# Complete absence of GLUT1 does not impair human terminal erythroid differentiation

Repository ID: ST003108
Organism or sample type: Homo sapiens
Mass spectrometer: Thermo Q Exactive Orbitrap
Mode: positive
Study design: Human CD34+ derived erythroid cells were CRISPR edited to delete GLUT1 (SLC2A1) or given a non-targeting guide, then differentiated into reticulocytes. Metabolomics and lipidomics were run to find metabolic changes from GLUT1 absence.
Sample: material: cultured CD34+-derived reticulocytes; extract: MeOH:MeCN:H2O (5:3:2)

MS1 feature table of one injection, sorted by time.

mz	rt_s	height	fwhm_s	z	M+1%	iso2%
482.1357	130	4.3e4	2	1	42	-
423.3574	130	4.2e4	2	-	-	-
273.1092	130	3.1e4	2	-	-	-
424.3619	130	2.3e4	2	-	-	-
503.0647	130	2.0e4	2	-	-	-
225.0426	130	1.9e4	4	-	-	-
314.2684	130	9.0e3	4	-	-	-
289.2007	130	7.1e3	3	-	-	-
182.0090	130	2.4e5	2	-	-	-
764.5210	130	1.1e5	14	-	-	-
85.0767	130	8.2e4	2	-	-	-
524.2740	130	6.9e4	3	1	27	-
400.3779	130	4.2e4	3	1	23	-
325.2003	130	2.8e4	3	-	-	-
264.2682	130	2.6e4	14	-	-	-
684.2015	130	2.4e4	13	-	-	-
184.0048	130	2.3e4	2	-	-	-
297.1693	130	2.3e4	1	-	-	-
613.3339	130	1.5e4	2	-	-	-
546.2556	130	1.3e4	2	-	-	-
385.2918	130	1.3e4	4	-	-	-
277.2157	130	1.2e4	6	-	-	-
686.2004	130	1.0e4	4	-	-	-
84.0814	130	1.0e4	4	-	-	-
142.1105	130	8.7e3	2	-	-	-
512.4152	130	8.1e3	4	-	-	-
452.3938	130	8.0e3	3	-	-	-
746.5650	130	7.5e3	4	-	-	-
281.1743	131	5.5e4	2	-	-	-
281.1645	131	3.7e4	2	-	-	-
115.0756	131	1.8e4	2	-	-	-
186.1851	131	1.4e4	4	-	-	-
363.3099	131	8.0e3	3	-	-	-
255.2314	131	9.4e4	2	1	15	-
492.4040	131	5.3e4	3	1	29	-
317.2073	131	1.6e4	7	-	-	-
378.3210	131	8.7e3	2	-	-	-
532.3837	131	2.5e5	3	1	25	6
445.3152	131	1.2e5	3	1	27	-
111.0080	131	8.3e4	3	-	-	-
